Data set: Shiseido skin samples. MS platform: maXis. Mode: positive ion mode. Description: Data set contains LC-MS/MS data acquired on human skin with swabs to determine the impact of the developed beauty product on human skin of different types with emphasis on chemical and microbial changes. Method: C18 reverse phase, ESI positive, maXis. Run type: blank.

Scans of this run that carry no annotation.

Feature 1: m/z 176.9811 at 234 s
(111.078 18.0), (128.983 10.3), (132.078 11.4), (135.059 24.2), (137.159 3.0), (149.010 12.7), (157.061 21.0), (158.977 11.3), (159.077 12.9), (167.038 11.4), (168.093 12.2), (168.967 9.1), (169.068 13.9), (176.980 100.0)

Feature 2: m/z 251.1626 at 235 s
(158.925 2.6), (163.965 1.1), (177.994 1.4), (186.922 0.9), (187.929 0.9), (191.938 1.0), (194.911 2.2), (194.948 0.9), (198.930 3.7), (208.938 0.9), (209.954 3.2), (212.961 1.0), (214.920 2.8), (214.956 1.1), (216.940 6.2), (218.011 1.3), (221.924 1.1), (231.929 0.9), (231.947 0.9), (232.926 3.6), (234.952 30.7), (235.053 1.5), (239.929 2.3), (244.093 1.2), (246.828 1.3), (248.939 0.9), (249.156 0.9), (251.163 100.0)

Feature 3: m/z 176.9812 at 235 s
(102.047 22.4), (106.040 13.4), (133.981 27.7), (134.008 24.6), (157.979 19.3), (158.970 3.7), (159.081 23.3), (159.960 14.3), (165.971 24.2), (166.056 25.0), (166.978 28.6), (166.996 13.6), (176.980 100.0)

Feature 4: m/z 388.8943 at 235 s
(83.088 17.9), (93.068 17.8), (108.022 17.6), (209.093 20.4), (238.882 17.3), (245.867 19.0), (248.857 18.7), (257.061 15.0), (263.885 20.1), (272.888 21.8), (277.102 15.1), (299.847 15.9), (310.932 16.2), (316.848 41.1), (328.934 15.6), (334.864 14.4), (336.872 35.9), (343.116 15.3), (352.873 32.6), (355.847 19.2), (368.852 20.3), (369.892 21.6), (370.909 28.1), (371.883 15.0), (382.241 21.8), (386.889 30.9), (387.267 16.5), (388.894 100.0)

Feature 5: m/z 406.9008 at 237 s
(225.107 33.2), (230.958 51.8), (232.933 39.7), (241.940 81.4), (250.949 53.0), (264.842 34.4), (271.090 49.0), (294.171 36.0), (295.094 37.3), (310.890 35.2), (350.876 37.3), (358.144 38.9), (359.881 100.0), (368.892 44.1), (370.885 60.7), (371.040 37.6), (375.873 40.1), (376.873 38.9), (388.897 72.9), (389.096 44.1), (389.889 72.5), (398.008 33.6), (400.179 41.3), (402.231 36.0), (404.862 40.9), (405.183 62.7), (405.217 73.7), (406.905 86.2)

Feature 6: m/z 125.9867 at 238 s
(78.998 79.5), (106.991 59.8), (108.991 100.0)

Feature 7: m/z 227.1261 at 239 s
(145.977 9.0), (149.057 12.3), (175.010 12.7), (188.967 5.8), (191.103 10.7), (196.070 11.4), (198.927 12.1), (199.070 13.9), (207.095 11.0), (207.988 4.8), (219.109 10.8), (227.124 100.0)

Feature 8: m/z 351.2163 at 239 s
(143.110 18.0), (163.070 10.2), (175.074 34.4), (176.079 10.2), (183.100 14.6), (195.102 12.3), (217.897 13.3), (223.937 18.0), (251.131 26.1), (254.875 12.0), (262.928 18.0), (268.881 19.8), (283.890 16.9), (291.186 10.8), (292.906 14.3), (305.081 20.8), (308.914 17.5), (311.187 10.5), (312.949 21.6), (313.950 20.5), (316.310 9.8), (321.861 19.7), (331.070 11.0), (332.114 14.1), (347.025 10.2), (348.916 13.1), (349.199 55.4), (351.212 100.0)

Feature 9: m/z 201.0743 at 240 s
(84.960 14.4), (98.972 18.7), (105.035 35.5), (133.017 19.6), (153.030 14.1), (154.962 10.4), (159.967 22.9), (171.095 12.1), (176.979 36.6), (181.975 19.6), (184.969 26.7), (191.060 34.4), (194.987 16.6), (201.073 100.0)

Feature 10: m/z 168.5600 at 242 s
(105.034 100.0), (106.035 3.8), (107.038 8.5), (115.007 11.9), (120.984 4.6), (133.018 11.5), (146.028 3.3), (147.073 4.4), (149.013 3.6), (166.055 4.0), (167.059 4.4)

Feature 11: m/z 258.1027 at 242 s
(97.042 3.7), (111.117 15.1), (160.992 25.9), (163.076 16.8), (164.083 17.6), (175.025 18.1), (179.003 15.1), (184.069 18.3), (197.015 29.5), (215.022 38.0), (216.037 9.5), (219.031 20.5), (231.006 17.4), (232.125 15.4), (233.016 18.5), (239.131 14.1), (239.149 10.2), (248.951 22.0), (256.033 27.2), (258.102 100.0)

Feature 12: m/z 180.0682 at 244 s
(105.033 100.0), (106.037 14.0), (115.006 8.3), (126.047 10.4), (151.030 25.1), (151.095 4.6), (155.040 6.8), (157.052 12.4), (162.000 2.7), (163.002 5.6), (169.063 8.4), (169.082 9.5), (173.047 7.4), (177.041 7.2)

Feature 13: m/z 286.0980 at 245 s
(93.070 35.7), (95.051 18.8), (113.096 13.5), (143.002 14.5), (153.092 13.7), (185.077 16.5), (205.073 17.9), (210.876 12.8), (218.055 19.0), (219.094 19.2), (240.767 10.0), (257.891 29.3), (260.903 20.9), (261.200 24.6), (263.081 100.0), (264.910 16.0), (265.075 9.2), (265.910 7.7), (266.911 28.4), (266.936 10.9), (269.160 13.7)

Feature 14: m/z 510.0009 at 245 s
(125.064 15.5), (161.095 12.0), (209.085 13.9), (217.985 12.9), (238.952 11.0), (245.940 12.5), (250.913 10.8), (275.136 12.4), (302.887 11.6), (308.872 12.5), (326.939 12.2), (341.160 13.5), (386.971 15.8), (395.485 22.8), (451.485 11.2), (455.660 12.9), (464.218 12.9), (480.561 17.1), (495.662 14.9), (498.503 30.6), (498.604 12.4), (498.992 13.8), (499.121 16.1), (500.251 13.5), (507.296 21.3), (507.498 100.0), (508.003 24.2), (508.180 10.7)

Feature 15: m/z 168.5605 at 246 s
(96.995 9.0), (105.034 100.0), (105.080 4.4), (106.035 18.1), (117.092 5.3), (131.000 8.9), (131.975 8.3), (133.018 9.8), (135.063 3.1), (136.986 13.1), (139.019 7.0), (147.002 11.0), (149.016 12.0), (155.035 5.9), (157.056 33.7), (157.188 2.4), (160.996 6.9), (162.007 6.4), (166.058 13.0)

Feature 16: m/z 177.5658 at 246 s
(99.978 9.3), (105.035 100.0), (112.990 26.2), (125.086 2.8), (130.903 3.0), (131.976 8.8), (133.016 35.3), (140.957 11.7), (141.956 15.6), (148.100 16.9), (151.031 24.9), (158.052 16.6), (158.970 40.1), (166.060 16.1), (169.064 18.0), (171.032 32.2), (174.982 30.9)

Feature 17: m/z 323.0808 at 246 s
(155.034 5.5), (157.094 7.6), (160.043 6.6), (160.992 16.8), (163.109 7.6), (179.005 21.7), (195.069 5.2), (197.012 19.1), (198.007 5.4), (199.039 6.3), (202.116 6.5), (215.023 100.0), (216.025 8.7), (233.030 14.6), (235.066 6.9), (254.921 5.6), (255.056 8.3), (261.117 8.6), (269.054 6.3), (285.868 9.5), (292.893 7.0), (295.086 35.6), (309.092 5.3), (313.097 39.6), (314.101 14.1), (315.097 8.8), (321.200 5.4), (323.080 89.6)

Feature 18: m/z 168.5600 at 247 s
(97.960 4.5), (105.034 100.0), (106.035 3.6), (110.010 3.3), (113.090 3.2), (115.007 8.7), (116.984 5.4), (120.979 2.9), (131.003 9.0), (131.966 4.3), (147.016 3.8), (148.045 5.1), (154.993 3.5), (155.072 5.6), (157.052 8.4), (160.985 5.1), (166.054 6.2)

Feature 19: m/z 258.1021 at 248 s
(105.033 58.6), (163.078 42.7), (174.893 33.0), (177.156 19.3), (179.000 19.0), (180.088 21.0), (197.009 18.7), (198.016 22.3), (215.024 25.3), (217.951 32.7), (220.969 6.3), (233.010 24.0), (234.958 42.3), (236.106 29.7), (239.150 28.7), (240.114 25.7), (240.997 32.0), (246.888 24.7), (247.106 6.0), (258.100 100.0)

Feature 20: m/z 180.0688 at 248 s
(91.056 14.0), (93.070 15.2), (105.033 100.0), (106.037 17.0), (112.994 12.7), (125.987 9.2), (127.960 13.1), (133.020 23.3), (149.011 21.7), (155.034 12.9), (156.930 8.1), (157.048 55.7), (160.958 11.0), (163.014 21.6), (163.115 18.9), (165.041 8.7), (166.055 18.6), (171.030 34.6), (173.052 16.4), (174.970 17.1)

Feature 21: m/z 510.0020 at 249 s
(151.036 9.9), (169.093 8.0), (219.052 12.2), (227.918 11.7), (249.926 11.2), (281.178 9.0), (295.936 8.1), (302.926 12.7), (338.899 12.5), (339.882 14.7), (341.196 8.8), (348.787 12.6), (369.030 8.5), (408.346 11.0), (418.933 7.8), (429.382 8.5), (438.840 8.6), (439.493 14.1), (451.493 10.4), (465.391 8.3), (473.794 13.4), (475.253 8.4), (498.493 46.4), (500.479 9.7), (506.824 8.4), (507.497 100.0), (507.986 10.2), (508.018 8.2)

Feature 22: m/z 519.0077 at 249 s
(95.050 11.7), (175.108 9.8), (207.105 12.8), (224.057 12.4), (254.149 11.8), (321.921 9.8), (325.215 11.8), (341.913 10.0), (381.815 12.7), (396.478 12.7), (414.289 14.3), (433.938 13.3), (436.152 14.5), (451.493 14.9), (455.848 11.2), (463.299 10.7), (473.132 11.8), (480.483 10.0), (484.997 15.5), (498.490 51.8), (498.992 15.8), (501.271 10.0), (502.801 10.3), (507.496 100.0), (508.009 30.9), (508.485 13.4), (517.165 10.6), (517.292 14.3)

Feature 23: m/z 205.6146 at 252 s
(110.059 38.5), (119.093 35.7), (134.944 19.4), (138.039 41.4), (146.089 10.8), (147.122 21.3), (151.069 16.2), (152.960 31.2), (153.975 29.6), (161.055 22.0), (167.092 43.9), (173.050 15.9), (174.034 16.9), (181.050 20.7), (185.097 24.5), (186.935 21.3), (187.119 23.9), (188.121 18.5), (188.969 72.6), (189.094 20.4), (193.004 15.6), (193.073 30.6), (193.155 18.5), (194.045 30.9), (196.951 38.8), (197.061 48.4), (197.089 30.9), (203.110 100.0)

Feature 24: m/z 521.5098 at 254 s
(153.001 52.5), (153.987 34.7), (167.051 34.4), (185.131 38.0), (303.902 30.3), (391.882 35.0), (395.480 30.0), (397.297 37.7), (398.099 44.1), (443.162 34.0), (445.934 39.7), (448.751 43.4), (449.011 35.0), (451.492 48.8), (460.500 29.3), (464.883 28.6), (482.329 29.3), (496.817 34.4), (498.493 74.1), (499.007 32.0), (503.291 46.5), (506.819 39.7), (507.488 100.0), (507.992 66.3), (519.307 41.4), (519.362 38.7), (519.414 34.7), (519.494 32.0)

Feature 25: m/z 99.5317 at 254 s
(79.021 22.1), (82.014 4.8), (82.965 9.5), (88.024 36.9), (91.025 23.7), (97.029 100.0)

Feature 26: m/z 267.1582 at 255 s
(116.987 3.0), (158.922 7.8), (168.027 8.0), (168.056 12.7), (184.024 12.1), (185.034 7.3), (186.041 8.8), (188.024 11.6), (207.016 3.5), (229.089 8.9), (241.006 7.1), (245.125 7.8), (248.938 8.7), (250.122 2.8), (250.948 8.8), (251.920 10.4), (267.155 100.0)

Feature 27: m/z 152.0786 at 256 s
(106.992 83.6), (125.005 100.0), (138.030 68.6), (139.014 52.3)

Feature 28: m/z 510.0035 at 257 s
(247.926 7.3), (250.930 9.4), (265.111 6.2), (308.824 9.2), (310.038 6.1), (329.858 6.8), (336.089 6.1), (337.376 10.8), (340.994 7.8), (342.913 7.0), (347.033 5.7), (366.876 6.5), (388.290 5.7), (392.166 8.6), (411.838 8.7), (433.915 8.6), (451.482 8.6), (452.042 5.7), (453.784 9.2), (466.021 5.9), (491.846 5.7), (498.494 45.4), (502.816 7.0), (507.246 10.4), (507.294 10.2), (507.496 100.0), (507.998 12.0), (508.302 6.0)

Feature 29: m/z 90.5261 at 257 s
(79.019 12.3), (80.302 2.4), (88.024 100.0), (90.530 18.1)

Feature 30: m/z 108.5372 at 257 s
(74.974 58.3), (87.001 13.4), (88.022 100.0)

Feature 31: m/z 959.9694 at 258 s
(97.102 16.9), (187.103 8.0), (280.116 12.0), (389.719 16.6), (392.814 10.5), (398.206 10.8), (416.166 8.7), (467.269 19.7), (486.293 12.3), (518.808 8.7), (519.175 8.6), (528.202 12.0), (535.858 14.2), (625.253 11.8), (641.692 10.2), (657.248 12.4), (729.373 14.2), (730.002 15.5), (742.114 8.3), (783.055 12.3), (820.504 12.3), (826.682 13.6), (832.251 14.2), (846.510 10.1), (891.603 8.6), (939.233 15.2), (956.838 10.4), (959.960 100.0)

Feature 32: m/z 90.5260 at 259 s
(79.018 84.3), (88.025 100.0)

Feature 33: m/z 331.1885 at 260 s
(163.029 13.9), (177.090 100.0), (195.098 27.8), (196.100 10.8), (205.124 12.6), (224.894 18.4), (225.116 17.7), (227.053 12.1), (237.062 11.2), (249.105 12.1), (250.834 12.8), (259.900 15.9), (260.913 13.2), (267.913 13.4), (276.908 71.8), (281.884 16.4), (288.861 16.6), (288.929 11.7), (294.916 48.0), (299.903 26.3), (301.148 22.9), (302.129 14.4), (310.917 13.7), (312.226 19.1), (312.935 22.0), (313.888 12.5), (313.927 10.7), (329.192 12.6)

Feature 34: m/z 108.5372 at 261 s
(79.019 57.3), (88.021 100.0), (90.021 33.1), (97.030 98.7)

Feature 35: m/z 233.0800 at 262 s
(98.972 3.5), (111.114 2.0), (136.073 3.6), (171.126 1.1), (171.206 0.7), (178.945 5.2), (203.112 2.8), (209.046 4.6), (213.919 4.0), (215.069 3.4), (217.941 4.2), (233.078 100.0)

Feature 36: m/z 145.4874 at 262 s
(84.949 26.4), (107.962 50.9), (116.000 26.4), (121.964 50.9), (122.021 37.4), (128.021 100.0), (128.076 33.0), (131.944 22.0), (133.979 51.7), (135.041 33.3), (136.846 19.4)

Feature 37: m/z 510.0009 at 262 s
(95.011 9.7), (111.081 10.4), (227.934 8.4), (248.911 12.6), (269.105 8.6), (282.886 9.6), (306.872 9.6), (314.973 8.9), (339.986 10.4), (340.157 9.9), (420.997 10.5), (425.245 9.3), (446.858 8.3), (451.493 9.5), (453.949 10.6), (454.808 15.5), (462.894 9.5), (466.099 11.6), (471.786 8.3), (485.315 9.0), (490.805 9.6), (498.491 39.7), (498.979 9.1), (499.490 12.2), (504.564 10.0), (507.238 12.9), (507.289 16.3), (507.503 100.0)

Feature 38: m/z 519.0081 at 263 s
(100.045 15.1), (150.070 13.7), (160.108 12.0), (204.902 12.2), (207.134 10.7), (256.007 13.1), (348.992 16.3), (368.869 16.8), (386.476 13.4), (389.387 11.3), (393.363 15.0), (395.479 12.4), (433.091 11.2), (436.847 13.8), (442.987 17.3), (453.942 11.5), (460.994 11.6), (462.331 10.7), (479.963 13.3), (498.490 57.7), (501.309 10.5), (507.501 100.0), (508.001 20.4), (508.490 12.0), (510.003 14.6), (516.515 17.4), (517.264 11.3), (517.313 17.6)

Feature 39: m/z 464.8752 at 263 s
(138.049 29.3), (175.936 25.4), (227.119 28.5), (232.097 21.9), (259.948 21.5), (267.159 21.0), (276.170 20.5), (296.849 25.4), (314.843 35.1), (320.126 21.7), (332.865 52.4), (350.408 24.4), (350.876 34.4), (353.361 20.2), (361.237 21.2), (368.894 43.2), (374.828 41.9), (392.822 53.4), (404.031 28.5), (410.833 25.4), (423.928 21.9), (428.848 66.1), (429.857 53.7), (446.860 100.0), (447.742 20.7), (448.857 34.9), (463.265 19.8), (464.876 37.1)

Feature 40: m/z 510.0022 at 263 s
(107.088 19.7), (164.152 19.7), (171.038 19.0), (221.134 19.0), (283.976 28.5), (285.093 19.5), (302.900 19.9), (320.918 34.6), (321.383 25.6), (324.873 22.2), (341.143 22.6), (352.099 20.6), (353.861 20.8), (365.196 21.7), (367.373 18.6), (382.704 24.0), (432.507 26.9), (438.764 20.1), (451.515 30.5), (453.829 19.2), (480.527 29.6), (498.492 75.8), (498.988 29.6), (505.338 19.7), (507.247 21.0), (507.501 100.0), (508.000 48.0), (510.004 23.1)

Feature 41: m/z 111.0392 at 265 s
(79.019 37.1), (84.962 42.3), (88.022 100.0), (96.008 42.7), (97.030 39.3)

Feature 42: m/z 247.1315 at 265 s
(83.021 8.1), (176.895 13.7), (188.130 7.6), (193.037 12.9), (194.912 7.5), (210.055 9.6), (212.922 7.9), (228.970 7.7), (234.029 12.5), (238.915 9.3), (245.095 7.6), (247.128 100.0)

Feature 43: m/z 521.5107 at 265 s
(97.064 12.1), (150.980 12.5), (155.111 20.6), (257.030 11.5), (317.028 13.1), (319.965 12.1), (322.889 14.6), (324.890 15.3), (341.029 13.4), (345.148 11.8), (357.883 18.0), (358.940 19.0), (360.912 13.4), (418.789 12.2), (434.896 13.8), (439.888 12.3), (442.501 13.0), (442.831 13.4), (451.963 13.8), (459.185 12.1), (480.994 16.1), (498.499 87.8), (498.996 21.8), (507.493 100.0), (508.002 56.9), (509.663 16.0), (517.008 23.7), (519.318 27.8)

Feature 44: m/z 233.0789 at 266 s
(116.000 2.4), (125.109 4.1), (135.110 2.1), (145.075 3.7), (146.100 0.7), (155.980 2.1), (168.950 2.3), (181.058 3.7), (193.063 2.9), (198.931 2.2), (208.919 2.5), (209.165 2.2), (217.079 4.5), (218.071 3.7), (225.045 3.1), (233.078 100.0)

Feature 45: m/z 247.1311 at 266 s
(99.986 8.4), (152.111 3.7), (155.017 9.4), (170.966 9.9), (173.118 6.2), (187.948 12.4), (193.121 8.0), (194.907 9.4), (210.102 10.2), (212.917 11.3), (212.934 15.1), (221.926 22.8), (224.100 10.2), (228.965 10.3), (230.002 10.0), (230.931 9.5), (239.936 12.2), (247.135 100.0)

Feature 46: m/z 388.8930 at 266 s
(190.084 21.6), (222.987 19.9), (233.077 22.0), (254.874 20.3), (255.099 20.5), (290.905 20.5), (291.866 24.1), (292.913 29.3), (303.826 28.9), (305.841 22.2), (310.912 55.1), (316.852 29.6), (318.861 23.3), (318.880 27.9), (331.188 23.5), (332.855 26.4), (334.863 24.5), (338.899 23.5), (352.862 41.3), (354.874 22.4), (359.236 20.3), (364.861 22.4), (368.879 27.7), (370.900 25.1), (372.877 67.3), (385.172 20.1), (387.283 19.9), (388.893 100.0)

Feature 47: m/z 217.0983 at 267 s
(105.033 4.0), (110.104 4.6), (136.919 4.5), (161.031 4.8), (174.976 3.2), (177.077 3.9), (181.921 5.8), (182.077 2.7), (195.097 3.7), (199.993 2.6), (211.055 3.5), (217.099 100.0)

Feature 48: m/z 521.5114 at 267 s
(137.059 15.9), (173.008 20.4), (245.942 15.2), (249.143 12.0), (256.983 12.6), (263.133 30.6), (264.117 15.2), (268.107 12.8), (275.159 12.0), (333.217 13.5), (339.860 16.4), (342.910 13.3), (352.781 13.9), (366.422 14.7), (426.970 16.5), (427.339 14.9), (436.329 15.4), (451.937 13.1), (461.311 16.0), (497.053 13.1), (498.498 60.6), (498.652 23.0), (498.992 41.2), (507.499 100.0), (509.509 13.1), (516.503 12.5), (519.286 26.6), (519.321 29.8)

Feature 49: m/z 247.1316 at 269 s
(127.017 2.8), (155.083 18.3), (194.911 13.9), (201.036 10.0), (201.110 16.0), (217.127 6.6), (220.869 16.0), (228.053 9.2), (229.073 6.8), (230.946 8.2), (245.153 13.4), (247.128 100.0)

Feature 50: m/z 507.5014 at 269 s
(248.141 12.2), (249.926 13.2), (291.117 17.5), (306.884 14.4), (307.214 14.1), (321.385 14.0), (339.095 18.0), (348.071 18.0), (369.368 15.3), (373.980 13.6), (382.371 14.1), (390.351 28.7), (391.788 13.3), (397.740 18.6), (399.864 13.2), (407.765 15.3), (446.276 13.2), (451.960 15.2), (452.799 14.4), (454.948 14.1), (456.682 12.9), (461.903 14.6), (472.807 14.6), (492.015 14.9), (498.484 28.7), (499.024 16.1), (505.280 27.3), (507.495 100.0)

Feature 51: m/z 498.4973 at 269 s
(119.049 18.7), (153.002 22.3), (221.110 27.1), (241.938 23.3), (242.939 23.0), (254.026 17.1), (261.115 22.0), (263.117 22.3), (268.022 25.3), (281.148 24.3), (295.125 26.6), (330.382 19.7), (343.934 16.6), (363.316 23.5), (375.092 19.4), (376.349 21.5), (382.872 28.1), (402.482 23.0), (428.074 21.2), (439.003 16.9), (442.490 21.2), (444.086 18.2), (451.473 26.3), (451.498 18.7), (456.722 21.2), (458.819 20.2), (486.471 21.0), (498.496 100.0)
